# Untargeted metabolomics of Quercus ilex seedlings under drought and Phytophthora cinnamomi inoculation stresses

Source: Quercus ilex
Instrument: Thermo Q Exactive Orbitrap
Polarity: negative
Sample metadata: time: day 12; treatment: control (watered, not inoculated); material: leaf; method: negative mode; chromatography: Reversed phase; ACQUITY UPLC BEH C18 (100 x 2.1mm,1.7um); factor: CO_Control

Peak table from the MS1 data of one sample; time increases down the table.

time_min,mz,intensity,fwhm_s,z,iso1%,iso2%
3.70,112.9817,1.8e6,7,-,-,-
3.70,137.0242,5.7e6,3,1,8,-
3.70,355.0668,1.9e6,4,1,18,-
3.70,255.0508,9.9e5,3,1,14,-
3.71,695.0706,1.9e6,5,1,50,7
3.71,158.0820,8.7e5,3,-,-,-
3.71,613.1115,4.8e6,5,1,29,34
3.71,575.1190,4.4e6,5,-,-,-
3.72,691.1277,5.7e6,5,1,35,10
3.72,132.9233,1.7e6,7,-,-,-
3.72,621.1250,8.7e5,5,1,38,-
3.72,640.1294,8.6e5,4,1,32,-
3.72,1025.2571,1.7e6,3,1,57,-
3.73,707.1607,1.8e6,5,1,34,-
3.73,112.9817,1.7e6,7,-,-,-
3.73,417.1036,1.4e6,3,1,20,-
3.74,451.1243,5.5e6,3,1,23,5
3.74,113.9887,5.2e6,3,-,-,-
3.74,497.1301,1.4e6,3,1,23,-
3.74,576.1266,7.7e6,2,2,60,-
3.75,663.1355,1.4e6,5,2,71,-
3.75,311.1346,1.2e6,3,1,10,-
3.76,528.0358,2.2e6,3,2,58,-
3.76,515.1013,1.3e6,2,1,19,-
3.76,545.0912,1.3e6,3,1,21,-
3.77,359.0981,2.5e6,3,1,17,-
3.77,183.0661,9.5e5,3,-,-,-
3.77,677.1506,9.4e5,4,1,35,-
3.77,751.1514,7.5e6,4,1,39,15
3.77,963.1750,2.4e6,3,1,50,17
3.77,863.1828,9.3e5,4,-,-,-
3.77,887.1805,9.0e5,3,1,56,18
3.78,933.0639,1.0e6,2,2,88,-
3.78,587.0571,8.6e5,2,2,59,-
3.78,664.0706,7.9e6,2,2,63,-
3.78,371.0980,2.7e6,3,1,19,-
3.78,96.1345,9.5e5,2,-,-,-
3.78,407.0971,9.2e5,6,1,24,-
3.78,451.0916,8.4e5,4,1,23,-
3.79,739.1875,2.4e6,5,1,35,12
3.79,345.1188,1.1e6,3,1,17,-
3.79,313.0564,9.3e5,4,1,19,-
3.80,603.5720,5.0e6,2,2,44,-
3.80,161.0818,5.0e6,3,1,8,-
3.80,584.1246,2.3e6,7,2,58,-
3.80,249.1342,1.4e6,3,1,12,-
3.80,769.1473,1.1e6,4,1,48,-
3.81,78.9590,2.4e6,11,-,-,-
3.81,235.9259,1.7e6,10,-,-,-
3.82,164.9569,2.4e6,7,-,-,-
3.82,174.9559,1.5e6,10,-,-,-
3.82,769.6491,9.8e5,4,2,56,-
3.82,401.1087,2.8e6,3,1,19,-
3.82,194.9464,1.2e6,8,-,-,-
3.82,728.6578,1.0e6,11,2,50,-
3.82,207.9310,9.8e5,10,-,-,-
3.83,113.9887,6.0e6,4,-,-,-
3.83,112.9818,1.9e6,7,-,-,-
3.83,389.0879,9.9e5,3,1,22,-
3.84,725.1722,6.2e6,6,1,36,10
3.84,633.0732,2.4e6,4,1,31,10
3.85,864.1901,1.8e6,7,2,94,-
3.85,241.0716,1.6e6,3,-,-,-
3.85,393.0495,1.5e6,3,1,17,-
3.85,707.1615,1.2e6,3,1,40,-
3.85,728.1556,1.1e6,11,-,-,-
3.86,361.1138,1.9e6,3,1,17,-
3.86,723.1564,2.3e6,3,1,35,-
3.86,210.0407,1.5e6,3,1,10,-
3.86,305.0664,1.2e6,3,1,16,-
3.86,963.1755,9.7e5,3,1,49,15
3.87,591.1142,5.8e6,3,1,37,-
3.87,399.1505,8.8e5,3,1,17,-
3.87,451.2184,3.3e6,3,1,25,4
3.87,395.1920,9.2e5,3,1,23,-
3.88,651.0508,3.4e6,3,2,58,-
3.88,613.0533,2.7e6,4,2,81,-
3.88,389.1087,2.6e6,3,1,19,-
3.88,407.0651,2.4e6,3,1,16,-
3.88,601.0547,1.9e6,3,2,61,-
3.88,457.1926,1.6e6,3,1,20,-
3.88,343.1031,1.3e6,3,-,-,-
3.89,300.1086,7.9e6,3,1,13,-
3.89,113.9887,5.0e6,2,-,-,-
3.89,346.1140,2.5e6,3,1,16,-
3.89,112.9815,1.6e6,4,-,-,-
3.89,625.1156,1.2e6,3,2,59,-
3.89,577.6317,1.1e6,3,-,-,-
3.89,746.0939,3.8e6,4,2,77,-
3.89,411.1294,1.6e6,3,1,27,-
3.89,277.0715,1.1e6,3,-,-,-
3.89,508.1008,8.8e5,3,2,64,-
3.90,355.0668,5.0e6,7,1,15,-
3.90,110.9757,2.6e6,1,-,-,-
3.90,213.0403,2.0e6,3,1,12,-
3.90,881.1930,1.8e6,7,1,51,20
3.90,721.6667,1.2e6,2,2,53,-
3.90,1017.2109,8.9e5,3,1,56,-
3.90,419.0981,6.4e6,3,1,21,4
3.90,417.0825,2.0e6,2,1,27,-
3.90,892.1395,1.8e6,2,2,60,-
3.90,609.1248,1.7e6,2,1,25,-
3.90,483.0783,1.3e6,2,1,29,-
3.90,635.1406,8.6e5,3,1,40,-
3.91,100.9335,4.8e6,2,-,-,-
3.91,113.9887,4.2e6,2,-,-,-
3.91,132.9233,2.0e6,5,-,-,-
3.91,144.9233,1.7e6,6,-,-,-
3.91,114.9339,1.1e6,5,-,-,-
3.91,359.0984,1.0e6,3,-,-,-
3.91,101.9336,1.0e6,4,-,-,-
3.91,313.0922,9.6e5,3,-,-,-
3.92,407.0071,5.3e6,5,1,28,-
3.92,109.0287,3.6e6,2,-,-,-
3.92,112.9874,3.5e6,3,-,-,-
3.92,179.0348,1.4e6,3,-,-,-
3.92,286.7490,9.4e5,3,-,-,-
3.92,232.9408,8.9e5,2,-,-,-
3.92,165.0190,2.3e6,4,-,-,-
3.92,290.0580,1.8e6,4,-,-,-
3.92,203.0712,1.5e6,3,-,-,-
3.92,371.0981,1.4e6,3,-,-,-
3.92,288.3904,1.2e6,3,-,-,-
3.92,205.0504,1.1e6,3,-,-,-
3.92,291.4262,9.5e5,3,-,-,-
3.92,286.6983,8.5e5,4,-,-,-
3.92,286.7439,8.5e5,4,-,-,-
3.93,72.2693,5.2e6,3,-,-,-
3.93,109.0290,4.3e6,2,-,-,-
3.93,385.0326,3.9e6,3,1,21,-
3.93,125.0240,3.6e6,5,-,-,-
3.93,123.0448,2.3e6,2,1,12,-
3.93,112.9893,2.0e6,19,-,-,-
3.93,144.7899,1.5e6,3,-,-,-
3.93,727.1930,1.4e6,3,1,56,-
3.93,133.0141,1.4e6,6,-,-,-
3.93,121.0292,1.2e6,4,-,-,-
3.93,632.0608,1.1e6,4,-,-,-
3.93,164.0112,1.0e6,3,-,-,-
3.93,291.4730,8.8e5,3,-,-,-
3.93,245.0816,8.7e6,3,1,13,-
3.93,869.2295,6.3e6,3,1,57,22
3.93,100.9334,5.2e6,2,-,-,-
3.93,323.0326,3.3e6,3,1,13,30
3.93,117.9286,2.5e6,5,1,12,-
3.93,130.9440,2.0e6,5,-,-,-
3.93,149.0240,1.8e6,5,1,18,-
3.93,689.1501,1.8e6,4,1,45,-
3.93,481.1344,1.6e6,3,-,-,-
3.93,401.0522,1.6e6,5,-,-,-
3.93,221.0815,1.5e6,3,-,-,-
3.93,290.0885,1.3e6,3,-,-,-
3.93,633.0705,1.2e6,3,-,-,-
3.93,301.1034,1.2e6,3,-,-,-
3.93,615.1281,1.1e6,3,-,-,-
3.93,83.0136,9.3e5,3,-,-,-
3.94,112.9888,2.5e6,5,-,-,-
3.94,159.0449,9.1e5,3,-,-,-
3.94,587.1368,8.9e5,4,-,-,-
3.95,191.0196,3.1e6,6,-,-,-
3.95,421.0231,1.6e6,4,-,-,-
3.95,197.0454,9.2e5,3,-,-,-
3.95,151.0397,9.2e6,3,1,9,-
3.95,369.0821,1.5e6,3,-,-,-
3.95,677.1264,1.3e6,4,-,-,-
3.95,741.2038,1.1e6,2,-,-,-
3.96,465.1036,5.7e6,3,1,23,7
3.96,463.0879,3.0e6,3,1,28,-
3.96,891.1331,2.3e6,2,2,72,-
3.96,115.9205,1.8e6,6,-,-,-
3.96,203.0560,1.2e6,2,-,-,-
3.96,381.1760,1.2e6,3,1,27,-
3.96,388.9965,1.1e6,5,-,-,-
3.96,663.2297,1.1e6,2,1,26,-
3.96,627.1715,8.0e6,2,1,34,9
3.96,451.1242,5.0e6,3,1,21,-
3.96,163.0397,2.3e6,3,1,9,-
3.96,645.1240,9.5e5,2,-,-,-
3.96,747.6007,8.4e5,4,-,-,-
3.97,419.1555,2.1e6,3,-,-,-
3.97,409.0299,1.5e6,3,1,24,-
3.97,497.1291,1.3e6,3,-,-,-
3.97,433.9936,9.5e5,2,-,-,-
3.97,455.0361,9.2e5,3,-,-,-
3.97,335.1339,8.7e5,2,-,-,-
3.97,204.0300,5.9e6,3,1,12,-
3.97,746.0938,4.3e6,3,2,69,-
3.97,333.0613,1.6e6,4,-,-,-
3.97,451.1602,9.8e5,4,-,-,-
3.98,487.1666,1.8e6,2,1,19,-
3.98,435.0695,1.3e6,3,1,23,-
3.98,299.1133,1.1e6,2,1,20,-
3.98,397.0902,9.8e5,2,1,17,-
3.99,728.1565,1.1e6,10,2,77,-
3.99,329.0876,6.5e6,3,1,15,3
3.99,425.1452,6.4e6,3,1,21,4
3.99,433.1350,1.7e6,3,1,24,-
3.99,307.1033,1.2e6,3,1,14,-
3.99,471.1140,9.4e5,3,1,18,-
4.01,411.1870,1.1e6,5,1,22,-
4.01,748.1086,1.1e6,3,2,67,-
4.01,78.9590,2.6e6,4,-,-,-
4.01,677.1269,1.4e6,3,1,37,10
4.02,612.0753,1.4e6,3,2,53,-
4.02,659.1172,9.6e5,3,1,37,-
4.02,633.0732,9.2e5,3,1,31,-
4.02,455.1558,2.2e6,3,1,24,8
4.03,371.1344,4.3e6,3,1,17,2
4.03,584.1244,2.1e6,11,2,64,-
4.03,305.1239,1.0e6,3,-,-,-
4.03,211.0611,9.0e5,3,-,-,-
4.04,830.0970,1.3e6,3,2,76,-
4.04,355.0668,1.6e6,4,1,18,-
4.04,300.1086,1.0e6,3,1,14,-
4.04,897.1881,9.0e5,4,1,57,18
4.05,427.0313,9.0e5,3,1,20,-
4.05,508.1006,9.3e5,3,2,64,-
4.06,78.9590,2.9e6,3,-,-,-
4.07,593.1298,7.3e6,3,1,35,8
4.07,691.1063,8.8e5,3,1,42,-
4.08,395.1344,2.6e6,3,1,21,-
4.08,652.1325,1.2e6,4,2,82,-
4.08,78.9590,2.8e6,2,-,-,-
4.08,607.1456,2.6e6,3,1,33,9
4.08,167.0348,1.8e6,4,1,11,-
4.08,138.0559,1.5e6,3,-,-,-
4.08,198.9363,1.3e6,58,-,-,-
4.08,216.9283,8.5e5,21,-,-,-
4.09,207.9310,1.1e6,33,-,-,-
4.09,167.0712,3.9e6,3,1,10,-
4.09,503.1902,2.1e6,3,1,19,-
4.09,194.9464,1.5e6,31,-,-,-
4.09,519.2054,1.3e6,3,1,25,-
4.10,881.1931,3.1e6,6,-,-,-
4.10,465.1036,2.4e6,3,1,25,-
4.10,142.9749,8.9e5,60,-,-,-
4.11,625.1156,1.2e6,4,2,62,-
4.11,577.6319,1.1e6,4,-,-,-
4.11,300.1086,1.1e6,2,1,15,-
4.12,882.1967,1.5e6,5,1,34,-
4.12,373.0925,1.2e6,4,1,25,-
4.13,720.1587,3.6e6,18,2,80,-
4.13,78.9590,2.8e6,6,-,-,-
4.13,287.0560,5.7e6,3,1,16,-
4.13,285.0403,1.4e6,3,1,16,-
4.13,439.1064,9.4e5,3,1,20,-
4.14,303.0508,2.7e6,4,1,17,-
4.14,381.1763,1.6e6,3,1,21,-
4.14,413.1663,1.4e6,3,1,19,-
4.14,91.0036,6.4e6,59,-,-,-
4.14,591.1142,3.0e6,3,1,41,-
4.15,375.0929,2.4e6,3,1,19,-
4.15,421.1121,1.7e6,3,1,17,-
4.15,417.1401,1.5e6,3,1,19,-
4.15,443.0804,1.0e6,3,1,18,-
4.15,329.0876,3.9e6,3,1,15,-
4.15,675.1115,3.4e6,3,1,32,9
4.15,427.0645,1.4e6,3,1,18,-
4.15,645.1225,1.3e6,3,1,45,-
4.15,499.0861,1.3e6,3,1,21,-
4.15,575.1192,1.1e6,5,-,-,-
4.15,469.0962,1.1e6,3,1,21,-
4.15,391.1222,9.9e5,3,1,18,-
4.15,415.0668,8.8e5,23,-,-,-
4.15,691.1279,8.7e5,3,1,41,-
4.16,347.0769,2.1e6,3,1,16,-
4.17,225.0767,1.0e6,2,-,-,-
4.17,483.1143,7.5e6,2,1,24,4
4.17,327.1083,5.4e6,3,1,15,-
4.17,597.1069,9.7e5,2,1,22,-
4.18,299.0770,6.7e6,3,1,14,2
4.19,437.1087,3.8e6,3,1,23,-
4.19,551.0388,1.8e6,3,2,53,-
4.19,465.1612,9.5e5,2,1,26,-
4.19,501.1829,1.1e6,3,1,27,-
4.20,144.0453,4.3e6,2,1,9,-
4.20,181.0506,3.7e6,3,1,10,-
4.20,100.9335,2.2e6,9,-,-,-
4.21,457.1713,1.4e6,3,1,24,-
4.21,321.1188,2.6e6,3,1,12,-
4.21,603.0701,2.2e6,2,2,56,-
4.21,439.1606,1.3e6,3,1,25,-
4.21,341.0875,9.3e5,3,1,17,-
4.22,377.0875,4.6e6,4,1,20,-
4.22,405.0858,2.6e6,3,1,19,-
4.22,865.6984,9.3e5,2,1,18,-
4.23,325.0927,4.1e6,3,1,16,-
4.23,963.1751,1.5e6,3,1,56,20
4.23,864.1900,1.3e6,10,-,-,-
4.23,458.1302,1.1e6,3,1,20,-
4.23,911.2040,9.2e5,3,1,49,-
4.23,431.1556,2.5e6,2,1,20,-
4.24,121.0293,2.2e6,3,1,8,-
4.24,652.1325,9.1e5,6,2,58,-
4.24,593.1298,1.1e6,3,1,30,-
4.24,337.1502,1.0e6,4,1,16,-
4.25,447.1871,2.5e6,3,1,20,-
4.25,112.9822,2.0e6,4,-,-,-
4.25,436.0882,9.1e5,3,1,25,-
4.25,285.1343,4.0e6,3,1,16,-
4.25,469.1714,3.6e6,3,1,26,6
4.25,465.1036,1.8e6,3,1,21,-
4.25,177.0192,1.8e6,3,1,12,-
4.25,542.0336,8.4e5,3,2,47,-
4.26,647.1980,9.5e5,5,1,34,-
4.26,413.2027,1.1e6,4,1,24,-
4.26,375.1293,8.6e5,3,1,22,-
4.28,175.0610,2.0e6,3,1,9,-
4.28,689.1508,1.4e6,3,1,42,11
4.28,313.0928,9.1e5,3,1,16,-
4.29,382.1141,4.3e6,3,1,20,4
4.29,343.1031,1.2e6,3,1,17,-
4.29,453.1037,5.8e6,4,1,23,5
4.29,395.1919,3.3e6,3,1,18,-
4.30,165.0191,1.7e6,4,1,9,-
4.31,445.1350,2.8e6,3,1,21,4
4.31,401.1451,2.5e6,3,1,19,-
4.31,417.1401,1.6e6,3,1,21,-
4.31,100.9335,2.2e6,2,-,-,-
4.31,827.1229,9.7e5,3,1,38,13
4.32,599.1254,9.1e5,3,1,23,-
4.33,541.1691,3.0e6,3,1,25,5
4.33,511.1793,2.4e6,3,1,25,-
4.33,447.1142,1.1e6,2,1,24,-
4.33,557.1857,9.3e5,3,1,26,-
4.33,403.1608,1.5e6,3,1,18,-
4.34,113.9887,5.9e6,2,-,-,-
4.34,455.1559,9.3e5,4,1,31,-
4.34,179.0349,3.7e6,3,1,9,-
4.34,647.1980,3.0e6,5,1,36,9
4.34,100.9335,2.4e6,2,-,-,-
4.35,579.1504,7.2e6,3,1,31,9
4.35,677.2082,8.6e5,2,1,37,-
4.36,425.1453,2.7e6,3,1,24,-
4.36,523.1665,1.8e6,2,1,26,-
4.36,631.2030,1.1e6,2,1,36,-
4.36,449.1088,5.3e6,3,1,26,-
4.36,495.1145,2.1e6,3,1,25,-
4.37,535.0856,1.5e6,3,1,21,-
4.37,505.0964,8.9e5,2,1,22,-
4.37,409.0597,1.9e6,3,1,21,-
4.37,435.0931,1.4e6,3,1,13,-
4.38,391.1245,5.3e6,2,1,16,3
4.38,175.0610,3.4e6,2,1,7,-
4.38,163.0399,1.9e6,3,1,8,-
4.38,423.0698,1.5e6,3,1,16,7
4.38,243.0484,1.3e6,2,-,-,-
4.38,393.0803,1.3e6,2,1,16,-
4.38,143.0348,1.2e6,3,1,7,-
4.38,101.0243,1.0e6,205,-,-,-
4.38,371.0980,1.0e6,2,1,18,-
4.39,501.1827,4.5e6,3,1,24,9
4.39,483.1142,1.8e6,3,1,25,-
4.39,453.1189,1.7e6,2,1,26,-
4.39,431.1193,1.4e6,3,1,23,-
4.39,453.0674,1.8e6,3,1,21,-
4.39,307.0094,8.9e5,3,-,-,-
4.40,686.0650,9.3e5,3,2,64,-
4.40,113.9887,6.0e6,3,-,-,-
4.40,417.1403,4.7e6,2,1,20,-
4.40,401.0876,4.2e6,3,1,23,4
4.40,451.2184,2.3e6,3,1,21,5
4.41,729.1453,4.8e6,2,1,40,15
4.41,357.1190,1.5e6,2,1,8,-
4.42,415.1245,7.2e6,2,1,19,-
4.42,113.9887,5.7e6,4,-,-,-
4.42,355.1033,4.1e6,3,1,18,-
4.42,538.0556,1.7e6,3,2,47,-
4.42,370.0858,1.3e6,4,1,15,-
4.43,419.1560,1.2e6,3,1,19,-
4.43,436.0881,9.4e5,2,1,22,-
4.44,347.0770,8.6e6,2,1,21,3
4.44,447.1871,2.7e6,3,1,23,-
4.44,407.1558,8.8e6,3,1,19,3
4.44,369.0824,6.6e6,4,-,-,-
4.44,259.0722,1.5e6,3,1,13,-
4.44,459.1275,1.1e6,3,1,16,-
4.44,508.1008,9.7e5,2,2,53,-
4.45,593.1299,3.1e6,3,1,37,-
4.45,625.1404,1.7e6,3,1,25,8
4.45,395.1345,1.6e6,4,-,-,-
4.45,475.1433,1.2e6,2,1,24,-
4.45,371.0982,1.1e6,3,1,17,-
4.45,523.1665,3.0e6,2,1,28,10
4.46,503.1771,3.0e6,2,1,25,-
4.46,437.1087,2.1e6,2,1,22,-
4.47,100.9335,2.5e6,3,-,-,-
4.47,469.0048,1.1e6,3,1,18,-
4.47,199.0975,1.1e6,5,-,-,-
4.47,357.1189,3.7e6,2,1,19,-
4.47,407.0981,1.9e6,2,1,27,-
4.48,645.1223,5.5e6,3,1,37,8
4.48,695.0707,9.7e5,2,1,35,-
4.49,341.1238,4.9e6,3,1,18,-
4.49,300.1086,3.2e6,2,1,14,-
4.49,691.1279,3.0e6,3,1,38,9
4.49,575.1191,2.6e6,3,-,-,-
4.49,613.1117,2.3e6,2,1,37,30
4.49,623.1406,2.2e6,3,1,38,-
4.49,477.1378,2.1e6,3,1,15,-
